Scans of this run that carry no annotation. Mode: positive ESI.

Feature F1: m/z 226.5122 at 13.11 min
67.3502 153
79.3045 170
80.2421 95
81.2027 182
83.2419 61
93.1794 155
96.2405 51
107.1798 31
109.3244 164
110.2413 115
121.2505 249
135.1697 339
155.2732 417
196.3029 855
198.3636 39
208.2717 1000
209.2409 53

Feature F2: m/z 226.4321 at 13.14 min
79.2420 287
81.2981 219
82.2200 287
83.3038 120
93.2449 373
95.2025 226
97.2686 150
105.1788 65
109.2252 127
121.2169 82
135.1484 150
137.3046 134
155.2826 232
196.2502 1000
206.2809 83
208.2754 710
208.5200 114
209.2866 364

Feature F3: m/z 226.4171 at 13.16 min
67.4379 73
69.3355 81
71.2419 122
79.2945 59
81.2950 384
82.2992 109
83.1482 54
95.3462 138
96.0227 119
107.1693 221
121.1866 215
128.1793 72
135.2793 295
155.1810 97
196.3215 1000
208.2914 551
208.4336 151
209.2894 217

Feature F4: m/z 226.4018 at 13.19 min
120.1171 169
149.0857 225
185.1439 105
191.2421 199
196.2448 1000
197.0850 49

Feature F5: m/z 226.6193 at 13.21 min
96.0853 951
123.1482 1000
135.1458 555
155.1621 429
184.9606 651
209.1480 563

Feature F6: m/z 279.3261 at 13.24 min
149.1371 927
190.2419 46
201.0777 162
204.9862 129
205.2299 97
208.2105 22
219.1126 1000
223.1848 136
233.1483 40
261.1707 123

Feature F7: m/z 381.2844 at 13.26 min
107.0543 65
147.1826 73
149.1763 172
161.1691 89
163.1636 176
169.1683 127
171.2201 77
173.1481 63
179.1843 264
179.8358 69
181.1365 479
187.2087 173
197.1467 329
199.1803 183
201.1918 399
203.0063 73
207.1562 157
215.1418 896
225.1823 477
229.2732 103
233.2072 208
243.1784 1000
247.2182 116
261.1697 972
275.1748 436
279.1874 227
293.1820 240
363.1483 127

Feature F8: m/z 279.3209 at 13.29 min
149.0951 490
191.1168 33
201.0612 97
205.1678 195
205.2592 21
219.1307 1000
233.1796 22

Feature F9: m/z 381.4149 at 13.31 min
143.0856 57
157.1410 71
161.1808 153
163.1962 171
165.1534 102
169.1382 116
171.2054 44
179.0513 57
181.1824 255
183.1792 50
184.1794 52
187.1475 167
188.9919 56
197.2160 412
199.1759 190
201.2369 207
215.1557 541
219.1430 57
225.1556 336
243.1796 1000
247.1887 62
261.1517 708
275.1642 269
293.1180 72
321.9298 79
349.2952 238
363.1651 100
363.3944 66

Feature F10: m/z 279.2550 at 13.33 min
149.1332 591
167.1169 73
173.0544 29
201.1371 189
205.1021 247
215.1170 36
219.1407 1000
261.3121 25

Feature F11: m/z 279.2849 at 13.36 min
149.1262 1000
167.1794 48
201.1572 218
203.9382 26
205.1119 492
215.1722 37
219.1103 840
261.1512 93

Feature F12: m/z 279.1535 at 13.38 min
149.1300 974
167.0858 38
185.1169 35
191.0861 20
201.0917 180
205.1367 140
215.1170 53
219.0838 1000
223.1172 21
237.8979 35
243.1481 38
261.3044 21

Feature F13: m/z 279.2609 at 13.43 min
149.1454 690
187.1483 55
201.1194 115
205.0899 314
219.1445 1000
223.1020 42
261.2195 130

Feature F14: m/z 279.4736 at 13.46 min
137.1485 37
149.1068 736
201.1518 227
205.1176 227
205.2603 20
219.1234 1000
241.8675 23
261.1848 38

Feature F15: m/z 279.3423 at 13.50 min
141.1795 24
149.1486 787
149.9897 53
167.1794 38
189.9621 67
191.1171 27
201.0957 119
205.1279 284
215.2416 40
219.1668 1000
223.1340 126
235.1794 42
238.0545 35
242.2109 42
243.1169 63
261.1624 50

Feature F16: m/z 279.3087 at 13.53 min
149.0888 1000
165.1794 45
167.1481 24
201.1761 211
205.1130 231
215.1166 46
219.1363 746
256.1481 47

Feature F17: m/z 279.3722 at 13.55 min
149.1206 812
167.1794 21
191.2035 56
201.1523 111
205.1311 395
219.1362 1000
220.2419 27
223.1081 36
261.1118 77

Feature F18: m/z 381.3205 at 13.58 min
149.0974 69
157.1589 124
159.1075 121
161.1127 68
165.1626 63
169.1234 102
171.1782 102
173.2005 124
181.1841 118
182.1795 75
183.1558 47
187.1577 224
193.2156 77
197.1640 346
199.2283 175
201.1793 140
205.1735 113
215.2157 725
217.1987 53
225.0402 84
229.1169 57
243.1498 1000
247.2741 81
257.2611 76
261.2115 694
275.1573 204
293.1991 142
332.2420 60

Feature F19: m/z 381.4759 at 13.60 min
154.1935 49
163.1780 172
169.1944 134
173.1869 80
179.1616 131
180.9070 49
181.1630 204
187.2235 162
197.1579 525
199.1623 156
201.1545 166
215.1897 521
217.2012 116
219.1627 82
225.0749 184
229.1505 54
233.2126 131
243.1578 1000
247.1487 64
256.9702 56
257.1764 61
261.1995 822
265.2882 58
275.1729 323
279.2227 144
293.1452 135
363.2492 66
364.1798 50

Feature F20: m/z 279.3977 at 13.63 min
149.1259 682
163.2107 40
201.2323 104
205.1478 341
219.1170 1000
261.1171 27

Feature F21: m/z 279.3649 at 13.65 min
135.1792 20
149.1545 600
159.1171 34
191.1481 32
201.1636 107
205.0638 376
205.1765 52
219.1373 1000
263.2421 24

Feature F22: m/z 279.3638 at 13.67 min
147.1483 26
149.1516 732
191.2044 34
201.1163 157
205.1441 277
219.1592 1000

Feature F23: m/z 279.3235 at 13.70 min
149.1373 677
191.0992 33
201.0816 196
205.1283 442
219.1171 1000
221.1712 20
223.1888 63
233.2108 25
261.1551 28

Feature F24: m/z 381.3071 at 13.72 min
157.1868 115
161.1650 133
163.1933 187
169.1953 213
171.1391 214
173.2165 171
176.1483 56
179.1103 67
181.1629 275
183.1673 55
187.1904 306
193.0920 54
197.1784 352
199.2536 175
201.2046 249
205.1913 260
207.1282 74
215.1259 406
219.2341 94
221.0591 106
225.1204 295
229.2404 186
233.0489 93
243.1838 1000
247.0868 77
261.1591 567
275.2562 427
279.1136 92

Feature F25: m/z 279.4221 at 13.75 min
149.1115 1000
151.0856 38
201.1166 267
202.1481 70
205.1228 763
219.1540 878
220.1385 58
223.1379 59
225.1172 38
243.1483 43

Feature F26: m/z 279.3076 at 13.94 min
149.0710 836
167.1761 26
194.1794 39
201.1542 167
203.1170 64
205.1706 469
216.1170 39
219.1104 1000
261.2107 84

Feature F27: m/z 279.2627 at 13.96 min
149.1257 575
166.9632 48
167.1773 21
189.2107 50
201.1217 218
205.1242 373
215.1480 24
219.1560 1000
223.2325 73
238.0546 31
242.1482 37

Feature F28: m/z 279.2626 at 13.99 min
149.1418 1000
169.1794 31
190.0264 38
201.0764 185
205.0815 238
205.1868 40
219.1040 925
223.2060 47
243.2052 83

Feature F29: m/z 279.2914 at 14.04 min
149.1505 542
201.1581 74
205.1397 250
219.1282 1000
223.1881 85
243.2428 28
260.2108 63

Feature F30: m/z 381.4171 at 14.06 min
143.1743 107
149.0546 69
156.1795 67
161.1952 181
165.1408 68
169.2039 330
179.2135 120
181.1898 190
184.2088 60
187.1496 59
189.0859 141
197.2477 321
198.1482 89
199.1984 250
201.1202 247
203.1732 98
205.1385 73
215.1719 886
219.0857 72
221.1477 103
225.2020 378
229.1955 84
243.1559 1000
243.2844 118
261.2184 877
275.1911 176
279.1256 191
363.2477 91

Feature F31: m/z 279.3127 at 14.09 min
149.1316 488
174.1795 21
201.1196 112
204.9230 33
205.1443 144
219.1293 1000
223.0861 32
243.2106 25
261.2579 67

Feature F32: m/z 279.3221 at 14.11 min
149.1159 880
165.2110 25
167.1375 20
201.0637 102
205.1706 334
219.1516 1000
225.1484 36
251.1483 40
261.0593 44

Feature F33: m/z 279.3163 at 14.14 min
149.1073 773
201.1161 107
205.1585 238
219.1292 1000
219.8727 26
223.1802 30

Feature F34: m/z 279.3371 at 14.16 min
149.0960 718
201.1315 171
205.1454 483
219.1179 1000

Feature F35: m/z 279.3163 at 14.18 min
149.1064 618
190.0873 48
201.1465 263
205.0640 327
219.1422 1000
251.0544 41

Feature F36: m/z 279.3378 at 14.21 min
149.1142 875
173.1166 28
201.1214 113
205.1200 522
219.1451 1000
243.1795 78
257.0552 46
261.2106 40

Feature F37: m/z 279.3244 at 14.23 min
149.1172 1000
187.1794 48
201.1773 181
205.1348 290
219.1286 898
223.0760 29
243.1169 23
261.2048 22

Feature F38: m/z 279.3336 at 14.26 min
149.1433 745
151.1794 22
189.2419 46
201.0813 147
205.1510 381
219.1086 1000
223.1009 24
261.1495 60

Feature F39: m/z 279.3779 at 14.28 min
149.1066 643
190.0247 36
191.1611 24
201.0121 94
204.2420 40
205.1615 259
217.1795 37
219.1416 1000
221.2285 55
223.1783 39
233.1820 47
243.3045 60
260.9605 38

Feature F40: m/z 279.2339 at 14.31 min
149.1190 887
167.0319 67
191.0542 44
201.1087 190
204.7993 62
205.1362 553
207.2421 40
219.1079 1000
223.0878 83
237.1173 43

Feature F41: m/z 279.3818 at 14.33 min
149.1182 1000
167.1701 87
187.1795 33
191.1798 70
201.0957 113
205.1622 395
215.1825 25
219.1106 916
223.2112 31

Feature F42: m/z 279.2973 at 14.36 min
133.1168 23
147.1169 24
149.1329 934
201.1591 131
205.1360 415
219.1563 1000
233.1170 71
237.2106 27
261.2441 68

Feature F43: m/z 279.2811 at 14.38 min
149.1106 862
163.2107 51
187.1796 24
191.0379 38
201.2525 157
205.1362 954
215.2108 24
219.1359 1000
233.2420 24
251.2421 27
252.2421 35
261.2732 35

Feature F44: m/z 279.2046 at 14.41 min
149.1567 1000
201.1418 75
205.0993 296
219.1299 795
242.2731 24
261.1504 30

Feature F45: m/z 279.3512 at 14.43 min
149.1371 860
191.1401 90
197.1481 68
201.1142 170
205.1202 427
219.1088 1000
223.1790 49
238.0542 62
261.2524 35

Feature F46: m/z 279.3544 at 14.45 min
149.1165 512
167.1483 60
201.1202 89
205.1798 273
219.1336 1000

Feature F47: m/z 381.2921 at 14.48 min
142.1497 55
153.1609 63
157.1918 50
161.1765 87
163.1072 76
165.1406 74
169.1742 112
173.1713 67
179.1795 130
181.1890 224
184.1867 62
187.1647 113
197.2143 309
199.1705 106
201.1613 239
205.0604 69
215.1730 491
217.1749 49
225.1715 352
233.1671 65
243.1873 1000
247.2981 135
261.1667 751
275.2101 245
279.2023 108
293.2178 140
331.2165 73
349.1524 63

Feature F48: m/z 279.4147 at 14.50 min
149.1259 734
201.1431 129
205.1176 307
219.1518 1000
223.2105 26
233.2110 31
243.1780 50

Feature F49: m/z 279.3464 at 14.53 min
149.1241 506
195.1485 32
201.0887 116
205.1129 212
219.1382 1000
223.1905 70
233.1317 68
243.1759 45
276.2734 34

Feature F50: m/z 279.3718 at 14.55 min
149.1028 906
166.1795 75
201.1976 168
205.1535 409
219.0976 1000
223.2097 24
233.0860 133
243.2107 55
261.2421 43

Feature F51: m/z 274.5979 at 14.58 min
88.2894 132
102.2440 139
106.2927 92
230.3434 93
256.3468 1000

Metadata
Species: Chlosyne lacinia
Preparation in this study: Freeze-dried samples extracted with MeOH:H2O 7:3 with hydrocortisone internal standard; C18 column, water/acetonitrile with 0.1% formic acid gradient; Bruker amaZon SL ion trap, positive mode.
Material: pupae
Extract: methanol:water 7:3
Method: positive mode, ion trap
Dataset: C.lacinia e T. diversifolia
